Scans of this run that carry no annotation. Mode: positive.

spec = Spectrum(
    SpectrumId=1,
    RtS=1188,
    peak_list=[(618.400, 58), (642.400, 63), (651.100, 51), (653.300, 47), (658.800, 47), (669.300, 51), (679.200, 56), (688.200, 75), (688.800, 100), (704.100, 47), (727.200, 70), (727.800, 47), (729.600, 84), (803.800, 47), (809.400, 47), (815.000, 47), (819.200, 68), (842.900, 47), (846.200, 77), (848.500, 47)]
)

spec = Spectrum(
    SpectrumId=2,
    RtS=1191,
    peak_list=[(626.000, 47), (642.900, 81), (653.800, 68), (669.400, 53), (670.600, 47), (676.200, 47), (684.300, 56), (688.100, 100), (688.800, 87), (689.700, 87), (698.500, 47), (707.400, 56), (737.500, 47), (765.400, 47), (771.000, 47), (772.400, 73), (780.100, 47), (813.900, 59), (816.200, 47), (849.100, 47)]
)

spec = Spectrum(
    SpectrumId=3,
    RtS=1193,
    peak_list=[(605.000, 65), (606.300, 60), (626.900, 63), (627.800, 89), (641.100, 99), (654.900, 97), (656.600, 68), (681.900, 83), (684.400, 71), (688.500, 89), (692.700, 75), (742.200, 60), (746.300, 88), (749.300, 60), (759.800, 80), (766.000, 60), (777.200, 60), (782.800, 60), (820.500, 100), (827.300, 60)]
)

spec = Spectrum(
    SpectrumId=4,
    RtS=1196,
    peak_list=[(605.500, 50), (607.100, 72), (612.500, 50), (622.400, 63), (643.500, 58), (667.300, 79), (669.900, 51), (683.000, 50), (685.000, 100), (710.900, 50), (718.600, 79), (722.100, 50), (727.600, 50), (739.100, 54), (749.800, 69), (755.500, 50), (774.900, 78), (788.900, 50), (822.400, 50), (848.800, 50)]
)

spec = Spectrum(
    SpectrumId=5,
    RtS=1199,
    peak_list=[(605.500, 66), (628.000, 82), (639.600, 98), (644.500, 66), (658.800, 82), (668.000, 98), (669.400, 79), (685.000, 82), (685.700, 69), (689.000, 92), (689.900, 86), (706.300, 79), (712.300, 88), (728.100, 66), (733.700, 66), (789.500, 66), (795.100, 66), (809.100, 91), (845.300, 66), (846.400, 100)]
)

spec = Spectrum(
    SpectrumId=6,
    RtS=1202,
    peak_list=[(617.200, 36), (622.800, 36), (629.200, 37), (674.500, 56), (684.100, 36), (688.600, 100), (689.700, 36), (698.500, 47), (717.600, 36), (721.100, 49), (728.900, 53), (744.600, 41), (747.500, 37), (751.000, 36), (758.600, 36), (762.200, 36), (784.500, 36), (814.500, 36), (820.000, 36), (847.300, 42)]
)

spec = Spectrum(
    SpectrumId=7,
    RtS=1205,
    peak_list=[(606.200, 58), (631.000, 87), (647.700, 52), (684.800, 52), (686.800, 52), (688.000, 100), (688.600, 91), (689.800, 72), (690.700, 62), (702.300, 61), (706.100, 57), (713.000, 70), (714.700, 81), (720.200, 52), (757.200, 52), (771.900, 53), (772.700, 77), (796.300, 52), (815.100, 78), (826.800, 69)]
)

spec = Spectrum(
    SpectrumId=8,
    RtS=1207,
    peak_list=[(604.900, 53), (629.600, 35), (642.200, 65), (646.600, 48), (674.800, 35), (676.100, 47), (688.400, 100), (689.600, 53), (691.000, 35), (698.500, 35), (702.900, 51), (725.600, 43), (743.700, 35), (752.800, 35), (767.500, 35), (772.100, 53), (786.900, 62), (790.800, 46), (831.000, 52), (849.700, 48)]
)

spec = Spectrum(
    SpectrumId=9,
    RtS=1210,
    peak_list=[(653.800, 82), (654.700, 62), (677.600, 100), (680.300, 57), (688.000, 69), (688.800, 84), (689.700, 95), (702.900, 63), (707.900, 77), (713.900, 77), (725.300, 62), (729.100, 57), (736.200, 57), (743.800, 57), (772.000, 76), (772.700, 94), (776.900, 77), (814.200, 57), (842.100, 57), (847.700, 57)]
)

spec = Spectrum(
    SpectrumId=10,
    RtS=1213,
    peak_list=[(602.900, 46), (609.400, 67), (636.400, 61), (640.100, 46), (689.900, 64), (691.000, 45), (701.600, 46), (702.700, 100), (706.000, 59), (721.900, 46), (741.000, 55), (742.300, 45), (749.200, 55), (756.700, 57), (759.700, 45), (760.800, 66), (781.400, 46), (787.000, 46), (790.600, 46), (835.900, 46)]
)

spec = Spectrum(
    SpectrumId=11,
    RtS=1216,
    peak_list=[(614.100, 68), (614.700, 66), (667.200, 66), (668.900, 80), (676.400, 85), (683.500, 66), (689.000, 66), (696.700, 98), (698.300, 83), (699.300, 83), (699.900, 82), (700.500, 82), (703.500, 82), (708.700, 78), (714.900, 94), (715.400, 100), (758.400, 86), (759.700, 66), (808.100, 66), (819.200, 68)]
)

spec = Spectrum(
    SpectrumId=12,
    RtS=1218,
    peak_list=[(610.900, 77), (642.600, 80), (652.600, 58), (660.800, 100), (666.000, 81), (684.700, 96), (687.100, 60), (688.100, 98), (691.100, 68), (702.700, 76), (704.800, 76), (708.600, 72), (714.200, 99), (715.000, 85), (716.800, 81), (718.300, 72), (743.700, 58), (769.400, 96), (777.100, 62), (847.300, 72)]
)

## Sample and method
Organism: Homo sapiens
Preparation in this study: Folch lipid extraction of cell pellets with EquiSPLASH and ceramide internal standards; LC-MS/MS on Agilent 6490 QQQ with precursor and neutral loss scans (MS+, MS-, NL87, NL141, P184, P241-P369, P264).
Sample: material: mammary epithelial stem-like cells; strain: hMEC FL2; method: P241-P369 scan
Project: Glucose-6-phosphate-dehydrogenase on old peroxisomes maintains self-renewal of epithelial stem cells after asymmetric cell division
